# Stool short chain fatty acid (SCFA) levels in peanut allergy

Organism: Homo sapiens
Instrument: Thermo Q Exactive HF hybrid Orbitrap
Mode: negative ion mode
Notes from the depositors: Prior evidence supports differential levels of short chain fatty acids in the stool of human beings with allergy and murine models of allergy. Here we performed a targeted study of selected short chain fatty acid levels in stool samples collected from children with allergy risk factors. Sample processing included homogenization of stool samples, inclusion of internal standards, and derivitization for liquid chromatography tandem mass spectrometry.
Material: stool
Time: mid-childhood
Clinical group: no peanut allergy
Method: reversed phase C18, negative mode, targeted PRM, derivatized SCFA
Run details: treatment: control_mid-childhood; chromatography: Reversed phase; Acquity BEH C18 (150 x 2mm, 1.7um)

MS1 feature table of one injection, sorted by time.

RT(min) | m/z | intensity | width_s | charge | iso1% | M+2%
4.76 | 241.9136 | 5.1e3 | 12 | - | - | -
4.77 | 427.1474 | 8.8e3 | 3 | - | - | -
4.77 | 259.9098 | 5.5e3 | 19 | - | - | -
4.77 | 369.9221 | 5.2e3 | 7 | - | - | -
4.77 | 187.9339 | 5.0e3 | 2 | - | - | -
4.77 | 211.0972 | 4.8e3 | 6 | - | - | -
4.77 | 155.0454 | 4.4e3 | 2 | - | - | -
4.77 | 211.9142 | 4.0e3 | 2 | - | - | -
4.77 | 247.8848 | 3.9e3 | 2 | - | - | -
4.77 | 194.9882 | 5.4e3 | 5 | - | - | -
4.77 | 159.8860 | 5.3e3 | 3 | - | - | -
4.77 | 440.8902 | 5.1e3 | 6 | - | - | -
4.77 | 299.8278 | 4.8e3 | 5 | - | - | -
4.77 | 159.9644 | 4.7e3 | 3 | - | - | -
4.77 | 194.9267 | 4.4e3 | 3 | - | - | -
4.78 | 215.0922 | 5.3e3 | 10 | - | - | -
4.78 | 316.8876 | 4.6e3 | 3 | - | - | -
4.78 | 210.9496 | 5.8e3 | 4 | - | - | -
4.78 | 329.9374 | 5.5e3 | 9 | - | - | -
4.78 | 189.0296 | 5.2e3 | 7 | - | - | -
4.78 | 224.9129 | 4.7e3 | 5 | - | - | -
4.78 | 383.8517 | 4.3e3 | 8 | - | - | -
4.79 | 198.8944 | 6.3e3 | 7 | - | - | -
4.79 | 154.9457 | 4.4e3 | 8 | - | - | -
4.79 | 257.0491 | 4.3e3 | 4 | - | - | -
4.79 | 157.8714 | 1.0e4 | 1 | - | - | -
4.79 | 235.8636 | 9.8e3 | 2 | - | - | -
4.79 | 174.9964 | 8.4e3 | 24 | - | - | -
4.79 | 307.8751 | 6.7e3 | 10 | - | - | -
4.79 | 201.9057 | 6.2e3 | 59 | - | - | -
4.79 | 181.0156 | 6.0e3 | 8 | - | - | -
4.79 | 154.8976 | 5.9e3 | 55 | - | - | -
4.79 | 180.9303 | 5.6e3 | 2 | - | - | -
4.79 | 335.8358 | 5.5e3 | 3 | - | - | -
4.79 | 328.8946 | 5.1e3 | 3 | - | - | -
4.79 | 249.0300 | 4.8e3 | 7 | - | - | -
4.79 | 186.0014 | 4.8e3 | 6 | - | - | -
4.79 | 249.9421 | 4.6e3 | 5 | - | - | -
4.79 | 311.0692 | 4.5e3 | 3 | - | - | -
4.80 | 227.9126 | 4.1e3 | 3 | - | - | -
4.80 | 155.9306 | 5.4e3 | 7 | - | - | -
4.81 | 171.8312 | 7.2e3 | 11 | - | - | -
4.81 | 191.9309 | 6.9e3 | 19 | - | - | -
4.81 | 244.9603 | 6.5e3 | 53 | - | - | -
4.81 | 353.8567 | 6.0e3 | 4 | - | - | -
4.81 | 261.9199 | 5.9e3 | 6 | - | - | -
4.81 | 163.8966 | 5.6e3 | 14 | - | - | -
4.81 | 208.9733 | 4.2e3 | 3 | - | - | -
4.81 | 354.8355 | 4.1e3 | 1 | - | - | -
4.81 | 387.8342 | 4.4e3 | 2 | - | - | -
4.81 | 333.8777 | 4.2e3 | 2 | - | - | -
4.81 | 195.0600 | 6.3e3 | 6 | - | - | -
4.81 | 194.9268 | 5.1e3 | 9 | - | - | -
4.81 | 156.9868 | 5.1e3 | 6 | - | - | -
4.81 | 280.9195 | 4.5e3 | 2 | - | - | -
4.81 | 257.8578 | 4.1e3 | 2 | - | - | -
4.81 | 277.9368 | 3.7e3 | 2 | - | - | -
4.82 | 157.8714 | 9.6e3 | 3 | - | - | -
4.82 | 180.9229 | 7.6e3 | 13 | - | - | -
4.82 | 240.9028 | 5.8e3 | 29 | - | - | -
4.82 | 303.9378 | 5.3e3 | 13 | - | - | -
4.82 | 184.8966 | 4.4e3 | 5 | - | - | -
4.82 | 159.0848 | 4.4e3 | 2 | - | - | -
4.82 | 385.8681 | 5.5e3 | 7 | - | - | -
4.82 | 405.8766 | 4.7e3 | 3 | - | - | -
4.82 | 320.8644 | 4.5e3 | 3 | - | - | -
4.83 | 278.8535 | 6.0e3 | 9 | - | - | -
4.83 | 211.9078 | 5.6e3 | 7 | - | - | -
4.83 | 294.9856 | 5.1e3 | 3 | - | - | -
4.83 | 433.8370 | 4.2e3 | 2 | - | - | -
4.83 | 204.9663 | 4.1e3 | 3 | - | - | -
4.83 | 187.8937 | 3.5e3 | 2 | - | - | -
4.83 | 210.9496 | 4.8e3 | 16 | - | - | -
4.84 | 171.1020 | 5.7e3 | 15 | - | - | -
4.84 | 187.9339 | 4.6e3 | 6 | - | - | -
4.84 | 336.0454 | 4.4e3 | 2 | - | - | -
4.84 | 391.8885 | 3.9e3 | 3 | - | - | -
4.84 | 365.8896 | 5.3e3 | 3 | - | - | -
4.84 | 240.8707 | 4.5e3 | 5 | - | - | -
4.84 | 289.8904 | 4.4e3 | 3 | - | - | -
4.85 | 401.9258 | 5.7e3 | 20 | - | - | -
4.85 | 373.9056 | 4.6e3 | 2 | - | - | -
4.85 | 186.0014 | 4.5e3 | 6 | - | - | -
4.85 | 300.9194 | 4.5e3 | 2 | - | - | -
4.85 | 215.9263 | 6.0e3 | 14 | - | - | -
4.85 | 333.9298 | 5.5e3 | 5 | - | - | -
4.85 | 172.9818 | 5.3e3 | 7 | - | - | -
4.85 | 249.9187 | 5.0e3 | 5 | - | - | -
4.85 | 170.8325 | 4.5e3 | 7 | - | - | -
4.86 | 353.8560 | 5.6e3 | 7 | - | - | -
4.86 | 194.9882 | 4.3e3 | 6 | - | - | -
4.86 | 158.0144 | 4.1e3 | 5 | - | - | -
4.86 | 196.9465 | 1.7e4 | 20 | - | - | -
4.86 | 235.9902 | 1.3e4 | 4 | - | - | -
4.86 | 157.8716 | 1.1e4 | 3 | - | - | -
4.86 | 180.9293 | 7.2e3 | 30 | - | - | -
4.86 | 299.8414 | 5.1e3 | 4 | - | - | -
4.86 | 216.9092 | 4.8e3 | 1 | - | - | -
4.86 | 250.9157 | 3.5e3 | 2 | - | - | -
4.87 | 255.9220 | 3.9e3 | 8 | - | - | -
4.87 | 200.1288 | 5.0e3 | 4 | - | - | -
4.87 | 392.8699 | 4.0e3 | 2 | - | - | -
4.88 | 389.8918 | 6.3e3 | 38 | - | - | -
4.88 | 216.9283 | 4.2e3 | 4 | - | - | -
4.88 | 213.0224 | 5.1e3 | 17 | - | - | -
4.88 | 327.8596 | 4.6e3 | 6 | - | - | -
4.89 | 157.8711 | 9.8e3 | 4 | - | - | -
4.89 | 292.9871 | 9.1e3 | 41 | - | - | -
4.89 | 196.8943 | 5.7e3 | 26 | - | - | -
4.89 | 353.8568 | 5.4e3 | 8 | - | - | -
4.89 | 162.8383 | 4.4e3 | 2 | - | - | -
4.89 | 218.9341 | 4.1e3 | 7 | - | - | -
4.89 | 174.9143 | 8.6e3 | 23 | - | - | -
4.89 | 315.1103 | 4.7e3 | 2 | - | - | -
4.89 | 170.8325 | 4.6e3 | 2 | - | - | -
4.89 | 333.8777 | 4.4e3 | 4 | - | - | -
4.89 | 211.9078 | 3.8e3 | 2 | - | - | -
4.90 | 160.8412 | 5.7e3 | 4 | - | - | -
4.90 | 242.8874 | 4.6e3 | 4 | - | - | -
4.90 | 216.0129 | 6.5e3 | 4 | - | - | -
4.90 | 354.8959 | 5.3e3 | 4 | - | - | -
4.90 | 405.8767 | 4.5e3 | 2 | - | - | -
4.90 | 181.9313 | 4.5e3 | 3 | - | - | -
4.90 | 210.9622 | 3.6e3 | 2 | - | - | -
4.91 | 390.8748 | 5.7e3 | 13 | - | - | -
4.91 | 363.8762 | 5.3e3 | 10 | - | - | -
4.91 | 287.9128 | 4.6e3 | 4 | - | - | -
4.91 | 250.9157 | 4.5e3 | 4 | - | - | -
4.91 | 226.0696 | 4.4e3 | 5 | - | - | -
4.91 | 289.8904 | 4.3e3 | 4 | - | - | -
4.91 | 157.8716 | 1.1e4 | 4 | - | - | -
4.91 | 303.9378 | 5.0e3 | 5 | - | - | -
4.91 | 159.8686 | 5.0e3 | 3 | - | - | -
4.91 | 189.9206 | 4.9e3 | 16 | - | - | -
4.91 | 230.8998 | 4.6e3 | 4 | - | - | -
4.91 | 201.1129 | 3.8e3 | 2 | - | - | -
4.91 | 387.1149 | 3.6e3 | 3 | - | - | -
4.92 | 258.0385 | 7.0e3 | 26 | - | - | -
4.92 | 295.9055 | 5.0e3 | 2 | - | - | -
4.92 | 296.8905 | 5.0e3 | 5 | - | - | -
4.92 | 244.8881 | 4.8e3 | 14 | - | - | -
4.92 | 216.9092 | 4.7e3 | 8 | - | - | -
4.92 | 445.8321 | 4.4e3 | 2 | - | - | -
4.92 | 249.9187 | 4.4e3 | 3 | - | - | -
4.92 | 248.8910 | 4.3e3 | 6 | - | - | -
4.92 | 237.8711 | 3.8e3 | 3 | - | - | -
4.92 | 433.8371 | 4.6e3 | 7 | - | - | -
4.93 | 255.8818 | 5.5e3 | 3 | - | - | -
4.93 | 199.0971 | 4.9e3 | 8 | - | - | -
4.93 | 172.9818 | 4.8e3 | 8 | - | - | -
4.94 | 159.9811 | 8.3e3 | 28 | - | - | -
4.94 | 187.9339 | 5.9e3 | 11 | - | - | -
4.94 | 162.9817 | 5.8e3 | 11 | - | - | -
4.94 | 255.9220 | 5.6e3 | 2 | - | - | -
4.94 | 196.9434 | 4.0e3 | 2 | - | - | -
4.94 | 317.9453 | 3.9e3 | 4 | - | - | -
4.94 | 256.9208 | 5.1e3 | 9 | - | - | -
4.94 | 154.9320 | 4.6e3 | 4 | - | - | -
4.94 | 249.9347 | 3.8e3 | 3 | - | - | -
4.95 | 235.9904 | 1.2e4 | 6 | - | - | -
4.95 | 219.8624 | 4.7e3 | 8 | - | - | -
4.95 | 247.8849 | 4.6e3 | 4 | - | - | -
4.95 | 307.8751 | 4.6e3 | 10 | - | - | -
4.96 | 174.9964 | 6.6e3 | 6 | - | - | -
4.96 | 464.8790 | 4.6e3 | 18 | - | - | -
4.96 | 249.0301 | 4.1e3 | 4 | - | - | -
4.96 | 240.8707 | 4.0e3 | 3 | - | - | -
4.96 | 207.9843 | 6.2e3 | 7 | - | - | -
4.96 | 181.0157 | 5.0e3 | 9 | - | - | -
4.96 | 391.8884 | 4.2e3 | 5 | - | - | -
4.97 | 173.1177 | 5.3e3 | 4 | - | - | -
4.97 | 327.8596 | 4.8e3 | 6 | - | - | -
4.97 | 181.8969 | 4.7e3 | 2 | - | - | -
4.97 | 211.0972 | 4.8e3 | 5 | - | - | -
4.97 | 195.0600 | 3.7e3 | 3 | - | - | -
4.97 | 186.0014 | 3.5e3 | 3 | - | - | -
4.97 | 271.0439 | 4.9e3 | 2 | - | - | -
4.97 | 189.8702 | 4.6e3 | 6 | - | - | -
4.97 | 334.8808 | 4.5e3 | 6 | - | - | -
4.97 | 275.8243 | 3.9e3 | 4 | - | - | -
4.98 | 203.0558 | 8.5e3 | 4 | - | - | -
4.98 | 290.8988 | 6.4e3 | 16 | - | - | -
4.98 | 405.8766 | 5.4e3 | 8 | - | - | -
4.98 | 264.9095 | 5.4e3 | 7 | - | - | -
4.98 | 230.8998 | 5.3e3 | 10 | - | - | -
4.98 | 160.9146 | 5.3e3 | 16 | - | - | -
4.98 | 186.1130 | 9.1e3 | 4 | - | - | -
4.98 | 365.8895 | 6.7e3 | 39 | - | - | -
4.98 | 218.9701 | 4.7e3 | 16 | - | - | -
4.98 | 462.8793 | 3.6e3 | 3 | - | - | -
4.99 | 328.8947 | 4.8e3 | 39 | - | - | -
4.99 | 156.9868 | 4.7e3 | 7 | - | - | -
4.99 | 300.9195 | 4.6e3 | 4 | - | - | -
4.99 | 191.1073 | 4.4e3 | 11 | - | - | -
4.99 | 159.0848 | 4.1e3 | 2 | - | - | -
4.99 | 222.9060 | 8.3e3 | 35 | - | - | -
4.99 | 211.9078 | 4.6e3 | 15 | - | - | -
4.99 | 316.8490 | 3.9e3 | 1 | - | - | -
5.00 | 235.8617 | 1.4e4 | 23 | - | - | -
5.00 | 287.9153 | 6.0e3 | 14 | - | - | -
5.00 | 385.8682 | 4.9e3 | 7 | - | - | -
5.00 | 254.9058 | 4.7e3 | 8 | - | - | -
5.00 | 329.9376 | 4.2e3 | 2 | - | - | -
5.00 | 198.0461 | 4.1e3 | 11 | - | - | -
5.00 | 181.8969 | 3.8e3 | 3 | - | - | -
5.00 | 340.8864 | 3.8e3 | 3 | - | - | -
5.00 | 285.9270 | 6.3e3 | 27 | - | - | -
5.00 | 224.9129 | 5.6e3 | 26 | - | - | -
5.00 | 468.8971 | 5.3e3 | 2 | - | - | -
5.00 | 194.9882 | 5.0e3 | 5 | - | - | -
5.00 | 195.9066 | 4.6e3 | 5 | - | - | -
5.00 | 255.9220 | 4.6e3 | 2 | - | - | -
5.00 | 289.8857 | 4.6e3 | 3 | - | - | -
5.00 | 294.9856 | 4.5e3 | 14 | - | - | -
5.00 | 299.8414 | 4.5e3 | 4 | - | - | -
5.00 | 159.8686 | 4.4e3 | 3 | - | - | -
5.00 | 436.8775 | 4.2e3 | 2 | - | - | -
5.01 | 243.1238 | 9.7e3 | 4 | - | - | -
5.01 | 157.8715 | 8.8e3 | 4 | - | - | -
5.01 | 440.8899 | 5.9e3 | 35 | - | - | -
5.01 | 255.8818 | 5.0e3 | 4 | - | - | -
5.01 | 231.8632 | 4.6e3 | 8 | - | - | -
5.01 | 249.9420 | 3.5e3 | 4 | - | - | -
5.01 | 216.0129 | 6.3e3 | 5 | - | - | -
5.01 | 204.9365 | 4.7e3 | 7 | - | - | -
5.01 | 219.8624 | 4.5e3 | 2 | - | - | -
5.01 | 241.9136 | 4.3e3 | 10 | - | - | -
5.01 | 270.0558 | 7.0e3 | 4 | - | - | -
5.01 | 311.8338 | 4.6e3 | 12 | - | - | -
5.01 | 214.8920 | 4.2e3 | 5 | - | - | -
5.02 | 231.8537 | 4.4e3 | 9 | - | - | -
5.02 | 208.9606 | 4.0e3 | 3 | - | - | -
5.02 | 235.9920 | 1.0e4 | 3 | - | - | -
5.02 | 160.8412 | 5.4e3 | 6 | - | - | -
5.02 | 316.8749 | 4.7e3 | 5 | - | - | -
5.02 | 156.9868 | 4.3e3 | 9 | - | - | -
5.02 | 154.9457 | 3.9e3 | 3 | - | - | -
5.02 | 200.9401 | 3.8e3 | 2 | - | - | -
5.03 | 180.9230 | 7.6e3 | 3 | - | - | -
5.03 | 162.8383 | 4.1e3 | 7 | - | - | -
5.03 | 249.0306 | 3.9e3 | 2 | - | - | -
5.03 | 155.0453 | 3.9e3 | 3 | - | - | -
5.03 | 317.9454 | 3.7e3 | 2 | - | - | -
5.03 | 316.8876 | 5.8e3 | 10 | - | - | -
5.03 | 204.9019 | 4.0e3 | 3 | - | - | -
5.03 | 299.8415 | 3.7e3 | 6 | - | - | -
5.04 | 157.8716 | 9.1e3 | 2 | - | - | -
5.04 | 207.9839 | 5.5e3 | 5 | - | - | -
5.04 | 163.8966 | 5.3e3 | 4 | - | - | -
5.04 | 189.0296 | 4.2e3 | 9 | - | - | -
5.04 | 436.8776 | 4.0e3 | 2 | - | - | -
5.04 | 227.0383 | 7.1e3 | 16 | - | - | -
5.04 | 354.8959 | 5.7e3 | 5 | - | - | -
5.04 | 179.0344 | 4.7e3 | 12 | - | - | -
5.04 | 255.9511 | 4.6e3 | 3 | - | - | -
5.04 | 240.8707 | 4.5e3 | 11 | - | - | -
5.04 | 159.8860 | 4.3e3 | 4 | - | - | -
5.04 | 402.8991 | 4.3e3 | 14 | - | - | -
5.04 | 316.8970 | 3.5e3 | 1 | - | - | -
5.05 | 159.0848 | 4.0e3 | 3 | - | - | -
5.05 | 195.9242 | 3.7e3 | 2 | - | - | -
5.05 | 237.8879 | 3.5e3 | 4 | - | - | -
5.05 | 382.8387 | 4.5e3 | 7 | - | - | -
5.05 | 194.9268 | 4.1e3 | 5 | - | - | -
5.05 | 390.8747 | 3.9e3 | 2 | - | - | -
5.05 | 208.9733 | 3.7e3 | 2 | - | - | -
5.05 | 462.8794 | 3.7e3 | 3 | - | - | -
5.06 | 244.8881 | 5.3e3 | 10 | - | - | -
5.06 | 170.8325 | 4.5e3 | 7 | - | - | -
5.06 | 257.0491 | 4.0e3 | 3 | - | - | -
5.06 | 255.9185 | 3.9e3 | 5 | - | - | -
5.07 | 157.8716 | 9.7e3 | 4 | - | - | -
5.07 | 154.9320 | 5.3e3 | 13 | - | - | -
5.07 | 425.0722 | 4.9e3 | 2 | - | - | -
5.07 | 347.9424 | 4.6e3 | 3 | - | - | -
5.07 | 196.9435 | 3.8e3 | 3 | - | - | -
5.07 | 187.8938 | 3.5e3 | 2 | - | - | -
5.08 | 157.0862 | 4.7e3 | 2 | - | - | -
5.08 | 216.9092 | 4.5e3 | 9 | - | - | -
5.08 | 333.8389 | 3.9e3 | 5 | - | - | -
5.08 | 198.8944 | 3.8e3 | 4 | - | - | -
5.08 | 208.9606 | 3.6e3 | 3 | - | - | -
5.08 | 358.0878 | 6.8e3 | 3 | - | - | -
5.08 | 334.8809 | 5.6e3 | 7 | - | - | -
5.08 | 336.8910 | 4.6e3 | 8 | - | - | -
5.08 | 340.8864 | 4.4e3 | 5 | - | - | -
5.08 | 255.8818 | 4.4e3 | 22 | - | - | -
5.08 | 329.9375 | 3.9e3 | 4 | - | - | -
5.08 | 209.9292 | 3.5e3 | 3 | - | - | -
5.09 | 433.8370 | 4.1e3 | 5 | - | - | -
5.09 | 300.9194 | 3.5e3 | 4 | - | - | -
5.09 | 226.8999 | 5.4e3 | 7 | - | - | -
5.09 | 303.9378 | 5.1e3 | 4 | - | - | -
5.09 | 236.8778 | 4.2e3 | 2 | - | - | -
5.09 | 316.8490 | 4.1e3 | 2 | - | - | -
5.09 | 365.8493 | 4.0e3 | 4 | - | - | -
5.10 | 427.1474 | 1.5e4 | 3 | - | - | -
5.10 | 316.8749 | 4.2e3 | 2 | - | - | -
5.10 | 199.0971 | 3.9e3 | 3 | - | - | -
5.10 | 438.8742 | 3.6e3 | 4 | - | - | -
5.10 | 391.8886 | 4.2e3 | 3 | - | - | -
5.10 | 250.9157 | 4.0e3 | 4 | - | - | -
5.10 | 289.8857 | 3.5e3 | 2 | - | - | -
5.11 | 289.8905 | 4.3e3 | 2 | - | - | -
5.11 | 254.9058 | 4.2e3 | 4 | - | - | -
5.11 | 327.8596 | 4.0e3 | 2 | - | - | -
5.11 | 416.8473 | 4.0e3 | 4 | - | - | -
5.11 | 390.8747 | 3.9e3 | 2 | - | - | -
5.11 | 248.8907 | 5.2e3 | 12 | - | - | -
5.12 | 155.9306 | 4.6e3 | 39 | - | - | -
5.12 | 298.9014 | 4.2e3 | 4 | - | - | -
5.12 | 223.9179 | 3.8e3 | 2 | - | - | -
5.12 | 210.9622 | 3.9e3 | 2 | - | - | -
5.12 | 154.9457 | 3.8e3 | 3 | - | - | -
5.13 | 186.1130 | 5.1e3 | 29 | - | - | -
5.13 | 204.9663 | 4.5e3 | 3 | - | - | -
5.13 | 316.8490 | 3.7e3 | 4 | - | - | -
5.13 | 333.9297 | 4.7e3 | 6 | - | - | -
5.13 | 194.9365 | 4.3e3 | 4 | - | - | -
5.13 | 285.8533 | 3.8e3 | 5 | - | - | -
5.14 | 204.8925 | 3.8e3 | 3 | - | - | -
5.14 | 332.1004 | 4.9e3 | 2 | - | - | -
5.14 | 323.0999 | 4.8e3 | 2 | - | - | -
5.14 | 196.9434 | 4.2e3 | 4 | - | - | -
5.14 | 187.9339 | 4.0e3 | 1 | - | - | -
5.14 | 385.8682 | 3.9e3 | 5 | - | - | -
5.14 | 191.9290 | 6.1e3 | 24 | - | - | -
5.14 | 211.0972 | 4.9e3 | 9 | - | - | -
5.14 | 376.9040 | 3.8e3 | 4 | - | - | -
5.15 | 218.9341 | 4.0e3 | 3 | - | - | -
5.15 | 191.1073 | 3.8e3 | 2 | - | - | -
5.16 | 181.9169 | 4.8e3 | 44 | - | - | -
5.16 | 199.0971 | 4.3e3 | 2 | - | - | -
5.16 | 383.8517 | 3.6e3 | 3 | - | - | -
5.16 | 462.8794 | 3.6e3 | 4 | - | - | -
5.16 | 237.8879 | 3.5e3 | 2 | - | - | -
5.16 | 159.8686 | 5.7e3 | 6 | - | - | -
5.17 | 195.9067 | 4.9e3 | 4 | - | - | -
5.17 | 173.1177 | 3.9e3 | 7 | - | - | -
5.17 | 180.9119 | 3.5e3 | 4 | - | - | -
5.17 | 171.0193 | 6.4e3 | 14 | - | - | -
5.18 | 319.8879 | 5.8e3 | 5 | - | - | -
5.18 | 226.9001 | 5.5e3 | 4 | - | - | -
5.18 | 287.9134 | 5.4e3 | 22 | - | - | -
5.18 | 336.8910 | 5.1e3 | 16 | - | - | -
5.18 | 171.1020 | 4.6e3 | 8 | - | - | -
5.18 | 160.9146 | 4.9e3 | 7 | - | - | -
5.18 | 340.8864 | 4.5e3 | 2 | - | - | -
5.18 | 303.9377 | 4.1e3 | 2 | - | - | -
5.18 | 361.0559 | 1.7e4 | 3 | - | - | -
5.18 | 397.9726 | 7.4e3 | 3 | - | - | -
5.18 | 396.9541 | 6.8e3 | 3 | - | - | -
5.18 | 383.0284 | 6.6e3 | 2 | - | - | -
5.18 | 201.0764 | 5.2e3 | 10 | - | - | -
5.18 | 383.0379 | 4.3e3 | 2 | - | - | -
5.18 | 231.8631 | 4.1e3 | 3 | - | - | -
5.18 | 333.9297 | 4.0e3 | 8 | - | - | -
5.19 | 475.9889 | 1.7e4 | 4 | - | - | -
5.19 | 389.0251 | 1.3e4 | 3 | - | - | -
5.19 | 323.0345 | 1.1e4 | 3 | - | - | -
5.19 | 157.8716 | 1.1e4 | 21 | - | - | -
5.19 | 381.0149 | 8.8e3 | 3 | - | - | -
5.19 | 461.0246 | 8.4e3 | 3 | - | - | -
5.19 | 361.0464 | 1.9e4 | 3 | - | - | -
5.19 | 348.0565 | 1.1e4 | 3 | - | - | -
5.19 | 365.0040 | 7.2e3 | 3 | - | - | -
5.19 | 207.9840 | 6.6e3 | 5 | - | - | -
5.19 | 181.0157 | 5.9e3 | 5 | - | - | -
5.19 | 369.9983 | 5.1e3 | 2 | - | - | -
5.19 | 364.9726 | 4.7e3 | 2 | - | - | -
5.19 | 468.8970 | 4.7e3 | 3 | - | - | -
5.19 | 438.8742 | 3.5e3 | 2 | - | - | -
5.20 | 235.9907 | 1.3e4 | 4 | - | - | -
5.20 | 467.0411 | 1.3e4 | 3 | - | - | -
5.20 | 398.9516 | 6.5e3 | 3 | - | - | -
5.20 | 327.0778 | 6.4e3 | 3 | - | - | -
5.20 | 226.9004 | 6.3e3 | 5 | - | - | -
5.20 | 363.9650 | 5.3e3 | 3 | - | - | -
5.20 | 164.0346 | 4.8e3 | 2 | - | - | -
5.20 | 285.8532 | 4.6e3 | 4 | - | - | -
5.20 | 249.0304 | 4.5e3 | 4 | - | - | -
5.20 | 159.8686 | 4.0e3 | 8 | - | - | -
5.20 | 332.0635 | 3.9e3 | 2 | - | - | -
5.20 | 207.9184 | 7.3e3 | 6 | - | - | -
5.20 | 371.0061 | 6.9e3 | 3 | - | - | -
5.20 | 300.0678 | 5.2e3 | 23 | - | - | -
5.21 | 214.8790 | 1.6e4 | 25 | - | - | -
5.21 | 180.9229 | 8.6e3 | 10 | - | - | -
5.21 | 290.8988 | 6.3e3 | 36 | - | - | -
5.21 | 257.8193 | 5.3e3 | 11 | - | - | -
5.21 | 157.0862 | 4.2e3 | 8 | - | - | -
5.21 | 240.8708 | 4.2e3 | 3 | - | - | -
5.21 | 169.0499 | 7.7e3 | 29 | - | - | -
5.21 | 215.9263 | 4.7e3 | 16 | - | - | -
5.21 | 218.9341 | 4.0e3 | 4 | - | - | -
5.21 | 155.0305 | 3.8e3 | 3 | - | - | -
5.22 | 316.8749 | 5.5e3 | 4 | - | - | -
5.22 | 256.9208 | 4.6e3 | 18 | - | - | -
5.22 | 184.8951 | 4.3e3 | 5 | - | - | -
5.22 | 355.8620 | 4.1e3 | 2 | - | - | -
